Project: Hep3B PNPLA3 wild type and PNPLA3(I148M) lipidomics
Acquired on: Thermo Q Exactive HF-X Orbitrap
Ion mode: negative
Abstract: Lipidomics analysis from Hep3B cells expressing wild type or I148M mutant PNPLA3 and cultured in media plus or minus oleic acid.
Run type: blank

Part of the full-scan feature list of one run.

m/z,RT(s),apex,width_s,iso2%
213.0766,28,8.3e3,19,-
305.0820,36,9.1e3,5,-
291.0336,45,8.0e3,29,-
238.0720,45,6.9e3,10,-
499.1571,49,6.6e3,12,-
473.2828,52,6.6e3,15,-
225.0074,55,1.3e4,4,-
213.0555,55,1.1e4,4,-
213.0766,55,6.6e3,12,-
378.9848,55,6.2e3,51,-
327.2179,58,6.4e3,87,-
376.0675,63,1.5e4,111,-
217.1123,65,9.3e3,26,-
462.8795,66,3.7e4,4,-
285.9088,66,3.5e4,4,-
328.9036,66,3.5e4,5,-
576.8635,66,3.2e4,7,-
230.9557,66,3.0e4,4,-
356.9242,66,2.9e4,4,-
299.9191,66,2.9e4,6,-
396.8913,66,2.8e4,5,-
236.1045,66,2.8e4,4,-
524.8495,66,2.7e4,4,-
335.8909,66,2.5e4,4,-
458.8620,66,2.5e4,4,-
322.8868,66,2.4e4,6,-
239.9028,66,2.4e4,7,-
530.8669,66,2.3e4,4,-
229.1087,66,2.3e4,4,-
424.9118,66,2.1e4,4,-
204.1138,66,2.0e4,4,-
592.8373,66,2.0e4,4,-
570.8481,66,2.0e4,4,-
482.8768,66,1.9e4,4,-
300.9746,66,1.9e4,4,-
236.1407,66,1.9e4,4,-
290.0762,66,1.8e4,6,-
430.9303,66,1.8e4,5,-
214.4916,66,1.8e4,36,-
550.8644,66,1.8e4,6,-
203.0928,66,1.8e4,4,-
644.8512,66,1.8e4,11,-
638.8345,66,1.7e4,5,-
526.8496,66,1.7e4,4,-
400.9098,66,1.6e4,4,-
260.9164,66,1.6e4,5,-
492.8996,66,1.6e4,4,-
390.8741,66,1.5e4,6,-
217.1085,66,1.5e4,7,-
498.9188,66,1.5e4,7,-
598.8549,66,1.4e4,13,-
332.9220,66,1.4e4,6,-
303.9135,66,1.3e4,3,-
306.9377,66,1.3e4,6,-
560.8874,66,1.3e4,9,-
466.9005,66,1.2e4,5,-
464.8791,66,1.2e4,6,-
634.8251,66,1.1e4,5,-
231.1241,66,1.1e4,8,-
594.8371,66,1.0e4,11,-
280.9385,66,1.0e4,7,-
660.8255,66,9.6e3,4,-
612.8347,66,9.3e3,11,-
273.1349,66,8.2e3,15,-
622.8573,66,8.1e3,5,-
664.8468,66,7.9e3,15,-
712.8392,66,7.4e3,56,-
692.8564,66,7.4e3,26,-
666.8439,66,7.3e3,13,-
706.8229,66,7.2e3,10,-
232.1090,66,6.8e3,6,-
262.9374,66,6.5e3,8,-
398.9123,66,6.3e3,14,-
224.8032,67,1.7e4,11,-
232.7636,67,1.4e4,7,-
212.8951,67,1.3e4,11,-
234.7612,67,1.0e4,6,-
214.8790,67,9.0e3,13,-
230.7662,67,8.3e3,9,-
210.8972,68,1.5e4,7,-
226.8011,68,1.4e4,10,-
397.1084,69,8.9e3,6,-
273.1710,75,7.0e3,12,-
501.1348,79,1.6e4,4,-
615.1273,79,1.1e4,5,-
287.2230,80,6.2e3,66,-
594.3433,83,6.5e3,20,-
219.9837,89,7.0e3,24,-
222.8990,90,7.0e3,21,-
224.9988,97,6.4e3,37,-
291.0336,97,6.2e3,46,-
214.4932,99,1.5e4,48,-
466.9002,99,6.7e3,55,-
572.8551,104,7.3e3,14,-
315.1815,105,6.7e3,80,-
488.8936,107,6.7e3,68,-
259.1551,112,6.6e3,37,-
378.9848,118,7.6e3,59,-
540.9061,123,6.6e3,18,-
289.0923,124,7.7e3,40,-
712.8402,126,7.6e3,19,-
333.0955,126,7.3e3,59,-
754.8279,126,6.4e3,19,-
656.8857,129,6.6e3,61,-
436.9490,130,7.1e3,99,-
666.8438,130,6.7e3,7,-
638.8349,134,6.2e3,27,-
237.9302,136,6.4e3,50,-
246.0927,140,6.9e3,61,-
217.1074,140,6.2e3,30,-
203.0920,142,7.4e3,94,-
219.9835,142,7.3e3,13,-
566.8383,142,6.4e3,7,-
243.1964,142,6.2e3,59,-
350.0856,143,8.3e3,168,-
375.0599,146,1.9e4,117,-
214.4917,146,1.5e4,24,-
572.8556,146,7.2e3,8,-
692.8565,146,6.5e3,38,-
343.9951,147,6.3e3,51,-
327.2177,147,6.2e3,50,-
250.9812,150,7.1e3,13,-
224.9989,150,7.4e3,34,-
262.9763,153,6.3e3,9,-
297.1622,153,6.4e3,44,-
309.1727,157,7.4e3,102,-
208.9730,158,7.4e3,20,-
225.1130,159,6.5e3,56,-
214.4906,164,1.6e4,20,-
389.1195,165,7.0e3,31,-
236.9294,166,1.5e4,100,-
488.8937,167,8.0e3,54,-
236.1415,170,9.8e3,9,-
670.8635,171,6.6e3,92,-
333.0956,174,8.2e3,57,-
217.1074,175,6.5e3,24,-
712.8403,175,6.5e3,31,-
217.0716,175,6.5e3,26,-
292.0190,175,6.3e3,44,-
214.4887,175,1.4e4,7,-
628.8750,175,6.8e3,67,-
200.1188,175,6.2e3,13,-
487.9997,176,1.1e4,38,-
506.9817,176,7.3e3,12,-
634.8932,176,6.5e3,15,-
299.1864,177,7.0e3,42,-
255.2329,177,6.6e3,36,-
301.2019,177,6.2e3,14,-
226.8010,178,7.2e3,45,-
262.0749,179,1.6e4,201,-
217.1123,179,8.5e3,34,-
640.8426,179,6.2e3,28,-
214.4919,182,1.7e4,35,-
397.3687,182,6.9e3,15,-
272.8608,182,6.4e3,59,-
341.1961,183,6.6e3,33,-
504.9366,183,6.4e3,11,-
745.6108,184,7.5e3,7,-
356.1445,184,6.9e3,9,-
243.1965,184,6.7e3,8,-
202.9284,184,6.2e3,10,-
396.8913,185,7.4e3,33,-
291.0335,186,7.1e3,75,-
227.9816,186,6.7e3,35,-
540.9061,187,7.2e3,54,-
466.9001,187,7.1e3,29,-
761.6056,188,6.9e3,61,-
604.8724,190,6.3e3,43,-
245.1030,191,7.8e3,16,-
389.1194,191,6.3e3,37,-
692.8554,192,6.9e3,17,-
472.9174,193,6.4e3,7,-
608.8942,195,9.6e3,11,-
315.1815,196,6.6e3,41,-
214.4886,197,1.4e4,9,-
229.9371,197,6.8e3,32,-
492.9902,199,7.6e3,12,-
343.9950,199,7.4e3,35,-
712.8404,201,6.2e3,25,-
261.0991,202,8.7e3,47,-
336.9421,203,6.3e3,15,-
436.9488,204,8.5e3,17,-
263.0650,204,8.4e3,80,-
327.2177,206,6.9e3,44,-
638.8348,206,6.6e3,18,-
325.2014,206,6.5e3,36,-
299.1495,207,6.2e3,13,-
506.9818,209,7.3e3,30,-
236.9299,210,1.3e4,8,-
466.9001,213,6.4e3,17,-
229.9370,214,7.3e3,12,-
227.9817,215,6.9e3,19,-
608.8936,215,6.3e3,38,-
214.4951,216,8.3e3,6,-
656.8856,217,8.4e3,47,-
315.1160,218,7.5e3,35,-
540.9062,218,7.3e3,19,-
239.9029,218,7.4e3,15,-
257.1030,218,7.2e3,23,-
634.8934,218,6.9e3,10,-
